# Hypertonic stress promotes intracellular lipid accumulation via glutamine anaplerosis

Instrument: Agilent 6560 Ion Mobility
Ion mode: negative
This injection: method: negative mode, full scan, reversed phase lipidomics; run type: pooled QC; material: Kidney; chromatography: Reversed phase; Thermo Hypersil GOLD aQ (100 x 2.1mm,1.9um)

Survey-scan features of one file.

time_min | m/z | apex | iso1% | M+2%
3.55 | 492.318 | 1.1e4 | - | -
3.55 | 609.029 | 1.0e4 | - | -
3.55 | 665.034 | 1.0e4 | 40 | -
3.55 | 457.012 | 1.0e4 | - | -
3.55 | 687.036 | 9.9e3 | - | -
3.55 | 331.002 | 9.8e3 | - | -
3.55 | 677.033 | 9.8e3 | 41 | 97
3.55 | 571.025 | 9.6e3 | - | -
3.55 | 489.015 | 9.5e3 | - | -
3.55 | 333.008 | 9.2e3 | - | -
3.55 | 723.038 | 9.1e3 | - | -
3.55 | 557.024 | 9.1e3 | - | -
3.55 | 761.041 | 8.7e3 | - | -
3.55 | 326.999 | 8.0e3 | - | -
3.56 | 359.001 | 1.2e4 | - | -
3.56 | 521.019 | 1.0e4 | - | -
3.56 | 493.019 | 1.0e4 | - | -
3.56 | 657.034 | 9.8e3 | - | -
3.56 | 575.028 | 9.8e3 | - | -
3.56 | 304.997 | 9.8e3 | - | -
3.56 | 689.037 | 9.7e3 | - | -
3.56 | 671.036 | 9.7e3 | - | -
3.56 | 589.028 | 9.6e3 | - | -
3.56 | 733.039 | 9.4e3 | - | -
3.56 | 653.033 | 8.9e3 | - | -
3.56 | 775.043 | 8.8e3 | - | -
3.56 | 779.043 | 8.5e3 | - | -
3.56 | 765.043 | 8.0e3 | 55 | -
3.56 | 244.985 | 7.9e3 | - | -
3.56 | 731.040 | 7.9e3 | - | -
3.58 | 451.011 | 1.2e4 | - | -
3.58 | 693.035 | 1.1e4 | - | -
3.58 | 527.022 | 1.1e4 | - | -
3.58 | 707.038 | 9.8e3 | - | -
3.58 | 313.004 | 9.3e3 | - | -
3.58 | 573.025 | 9.3e3 | - | -
3.58 | 567.021 | 9.1e3 | - | -
3.58 | 297.001 | 8.5e3 | - | -
3.60 | 601.028 | 1.2e4 | - | -
3.60 | 599.025 | 1.2e4 | - | -
3.60 | 491.016 | 1.0e4 | - | -
3.60 | 667.036 | 9.0e3 | - | -
3.60 | 755.041 | 8.8e3 | - | -
3.60 | 393.006 | 8.5e3 | - | -
3.60 | 763.042 | 7.7e3 | - | -
3.61 | 257.176 | 1.2e4 | - | -
3.61 | 569.024 | 1.2e4 | - | -
3.61 | 585.025 | 1.0e4 | - | -
3.61 | 577.026 | 1.0e4 | - | -
3.61 | 387.010 | 1.0e4 | - | -
3.61 | 743.039 | 9.5e3 | - | -
3.61 | 293.175 | 9.3e3 | - | -
3.61 | 709.036 | 9.2e3 | - | -
3.61 | 713.036 | 8.7e3 | - | -
3.61 | 325.002 | 8.6e3 | - | -
3.61 | 274.996 | 8.2e3 | - | -
3.61 | 821.048 | 7.7e3 | - | -
3.63 | 363.007 | 1.0e4 | - | -
3.63 | 280.998 | 1.0e4 | - | -
3.63 | 321.007 | 8.9e3 | - | -
3.63 | 681.032 | 8.8e3 | - | -
3.63 | 719.039 | 8.6e3 | - | -
3.63 | 347.002 | 8.3e3 | - | -
3.65 | 621.030 | 9.6e3 | - | -
3.65 | 309.174 | 9.0e3 | - | -
3.65 | 803.047 | 8.6e3 | - | -
3.66 | 295.228 | 1.4e4 | - | -
3.66 | 631.028 | 1.1e4 | - | -
3.66 | 649.031 | 1.0e4 | - | -
3.66 | 551.019 | 9.6e3 | - | -
3.66 | 759.041 | 8.9e3 | - | -
3.66 | 667.032 | 8.6e3 | - | -
3.66 | 787.044 | 8.6e3 | - | -
3.66 | 791.043 | 7.8e3 | 48 | 104
3.66 | 593.275 | 7.8e3 | - | -
3.68 | 443.014 | 1.0e4 | - | -
3.68 | 475.018 | 9.9e3 | - | -
3.68 | 336.999 | 9.7e3 | - | -
3.70 | 793.042 | 8.9e3 | - | -
3.70 | 387.013 | 8.6e3 | - | -
3.70 | 273.009 | 7.7e3 | - | -
3.71 | 511.018 | 9.2e3 | - | -
3.73 | 717.038 | 8.9e3 | - | -
3.73 | 837.048 | 8.6e3 | - | -
3.73 | 767.045 | 8.0e3 | - | -
3.75 | 194.082 | 1.1e4 | - | -
3.75 | 586.315 | 9.1e3 | - | -
3.78 | 504.318 | 2.6e4 | 35 | -
3.80 | 271.191 | 1.6e4 | - | -
3.80 | 113.061 | 1.2e4 | - | -
3.80 | 353.200 | 8.3e3 | - | -
3.83 | 959.597 | 1.2e4 | 63 | -
3.84 | 929.649 | 8.3e3 | - | -
3.86 | 421.226 | 2.0e4 | 33 | -
3.86 | 174.956 | 1.3e4 | - | -
3.91 | 187.061 | 8.6e3 | - | -
3.93 | 159.066 | 1.1e4 | - | -
3.93 | 634.383 | 9.4e3 | - | -
3.94 | 144.992 | 2.0e4 | - | -
3.94 | 173.045 | 1.9e4 | - | -
